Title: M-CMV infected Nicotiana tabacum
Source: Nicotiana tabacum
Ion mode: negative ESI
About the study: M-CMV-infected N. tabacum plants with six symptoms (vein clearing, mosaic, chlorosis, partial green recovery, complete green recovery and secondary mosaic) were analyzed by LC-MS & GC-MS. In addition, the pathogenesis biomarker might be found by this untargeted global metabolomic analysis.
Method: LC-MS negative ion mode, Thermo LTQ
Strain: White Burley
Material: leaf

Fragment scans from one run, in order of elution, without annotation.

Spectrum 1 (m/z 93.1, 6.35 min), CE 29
91.8 102 / 92.8 1000

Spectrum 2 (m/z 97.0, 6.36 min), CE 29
52.7 23 / 96.6 1000

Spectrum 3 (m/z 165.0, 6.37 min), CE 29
60.8 64 / 73.8 245 / 74.8 245 / 75.7 78 / 84.9 54 / 91.9 70 / 92.9 69 / 100.7 165 / 101.8 262 / 102.8 112 / 117.8 74 / 119.7 63 / 120.9 291 / 131.9 152 / 133.0 192 / 135.7 191 / 136.7 830 / 147.0 1000 / 148.2 241 / 149.0 357 / 150.0 55 / 164.9 218

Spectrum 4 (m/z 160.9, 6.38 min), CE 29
58.8 80 / 72.8 204 / 82.8 76 / 84.8 50 / 86.9 35 / 88.8 78 / 96.7 86 / 98.8 83 / 100.8 288 / 102.7 31 / 112.8 213 / 114.9 78 / 116.1 99 / 116.8 1000 / 117.8 26 / 120.8 39 / 129.9 88 / 130.9 438 / 132.7 387 / 142.0 42 / 143.0 144 / 161.0 158

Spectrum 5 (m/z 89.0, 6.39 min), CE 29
59.9 1 / 88.7 1000

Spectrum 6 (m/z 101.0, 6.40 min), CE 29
56.8 14 / 82.0 24 / 82.9 4 / 100.8 1000

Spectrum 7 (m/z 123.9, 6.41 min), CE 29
59.8 44 / 61.1 42 / 61.8 1000 / 79.0 156 / 79.7 621 / 91.8 31 / 92.9 37 / 103.7 50 / 104.8 163 / 105.9 21 / 123.8 416

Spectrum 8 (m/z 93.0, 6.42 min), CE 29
72.0 1 / 72.9 3 / 73.9 4 / 89.9 1 / 92.8 1000

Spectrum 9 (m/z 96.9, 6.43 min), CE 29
52.8 24 / 96.8 1000

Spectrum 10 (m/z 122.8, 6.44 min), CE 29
59.8 17 / 77.8 42 / 79.9 11 / 93.0 7 / 93.9 13 / 95.0 6 / 103.9 42 / 122.9 1000

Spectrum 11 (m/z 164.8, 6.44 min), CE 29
60.7 74 / 73.7 241 / 74.8 144 / 75.7 53 / 84.9 52 / 86.9 59 / 92.8 98 / 100.9 104 / 101.9 445 / 102.9 107 / 117.9 63 / 119.0 76 / 120.1 66 / 121.0 250 / 131.8 122 / 133.0 204 / 135.9 246 / 136.9 1000 / 146.9 762 / 148.0 101 / 148.8 363 / 164.9 231

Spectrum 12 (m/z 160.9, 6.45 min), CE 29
58.7 79 / 70.8 36 / 72.7 180 / 82.8 86 / 84.8 51 / 86.7 43 / 88.9 100 / 96.8 67 / 98.8 104 / 100.8 530 / 102.8 51 / 112.8 142 / 114.7 105 / 116.7 1000 / 129.3 53 / 130.1 122 / 130.8 489 / 132.8 525 / 141.0 38 / 141.8 59 / 142.9 162 / 161.1 183

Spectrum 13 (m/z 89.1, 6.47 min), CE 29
88.0 225 / 88.8 1000

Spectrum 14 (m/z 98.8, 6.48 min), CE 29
54.7 37 / 98.7 1000

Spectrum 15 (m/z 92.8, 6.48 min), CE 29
91.9 158 / 92.7 1000

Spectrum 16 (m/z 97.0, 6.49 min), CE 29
52.8 18 / 96.8 1000

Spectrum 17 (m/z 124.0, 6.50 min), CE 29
59.9 21 / 61.7 1000 / 79.6 894 / 91.8 42 / 92.9 42 / 103.8 74 / 104.7 169 / 105.8 25 / 123.8 371

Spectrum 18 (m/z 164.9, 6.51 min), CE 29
60.8 129 / 73.6 331 / 74.8 234 / 75.9 98 / 86.8 81 / 92.8 91 / 100.8 211 / 101.9 951 / 102.8 248 / 117.9 99 / 118.8 80 / 119.8 94 / 120.9 262 / 132.1 111 / 132.8 214 / 135.0 85 / 135.9 340 / 136.9 1000 / 146.8 853 / 147.9 98 / 148.9 629 / 165.0 353

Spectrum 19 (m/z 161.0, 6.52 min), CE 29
58.8 69 / 70.9 38 / 72.9 162 / 82.8 65 / 84.8 36 / 88.9 113 / 96.9 84 / 98.8 51 / 100.7 841 / 102.8 42 / 112.7 156 / 114.8 75 / 115.9 46 / 116.8 1000 / 117.8 41 / 130.2 151 / 130.8 399 / 132.1 112 / 132.8 334 / 141.7 40 / 142.9 161 / 160.9 196

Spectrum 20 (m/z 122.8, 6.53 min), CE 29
58.9 29 / 59.8 32 / 77.8 33 / 79.6 17 / 91.9 4 / 93.0 6 / 95.9 2 / 103.1 10 / 103.8 35 / 104.8 43 / 122.8 1000

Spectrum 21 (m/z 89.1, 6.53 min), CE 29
74.9 3 / 88.8 1000

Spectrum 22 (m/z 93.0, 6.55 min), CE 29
64.9 1 / 72.0 1 / 72.9 7 / 90.0 3 / 92.8 1000

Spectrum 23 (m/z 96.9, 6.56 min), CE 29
52.8 28 / 96.7 1000

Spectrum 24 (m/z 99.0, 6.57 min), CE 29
54.7 34 / 98.7 1000

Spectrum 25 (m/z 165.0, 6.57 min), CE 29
59.9 54 / 73.7 173 / 74.8 173 / 75.9 73 / 84.7 53 / 86.8 60 / 92.8 82 / 101.0 181 / 101.7 1000 / 102.9 216 / 103.8 54 / 117.8 74 / 120.1 88 / 120.8 151 / 131.9 95 / 132.9 77 / 136.1 193 / 136.8 620 / 147.1 461 / 148.8 327 / 150.0 63 / 164.9 160

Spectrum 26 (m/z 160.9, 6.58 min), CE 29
58.8 64 / 70.8 27 / 72.8 196 / 80.8 26 / 82.7 57 / 84.7 41 / 86.7 36 / 88.8 96 / 96.9 98 / 98.9 45 / 100.9 1000 / 102.7 28 / 112.8 94 / 114.9 67 / 116.8 961 / 127.6 24 / 130.8 461 / 132.7 413 / 141.5 28 / 142.4 24 / 143.0 121 / 161.1 207

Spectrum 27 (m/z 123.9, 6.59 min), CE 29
59.8 26 / 61.7 1000 / 79.0 103 / 79.7 666 / 91.8 22 / 92.8 24 / 103.8 65 / 104.8 120 / 105.9 20 / 123.9 293

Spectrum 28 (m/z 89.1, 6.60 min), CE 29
58.9 1000 / 75.9 615

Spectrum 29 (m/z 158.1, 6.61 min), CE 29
111.9 7 / 112.9 21 / 113.8 10 / 114.8 7 / 129.0 6 / 138.9 15 / 158.0 1000

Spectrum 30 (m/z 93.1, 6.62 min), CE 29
60.6 14 / 61.9 1 / 73.9 5 / 92.8 1000
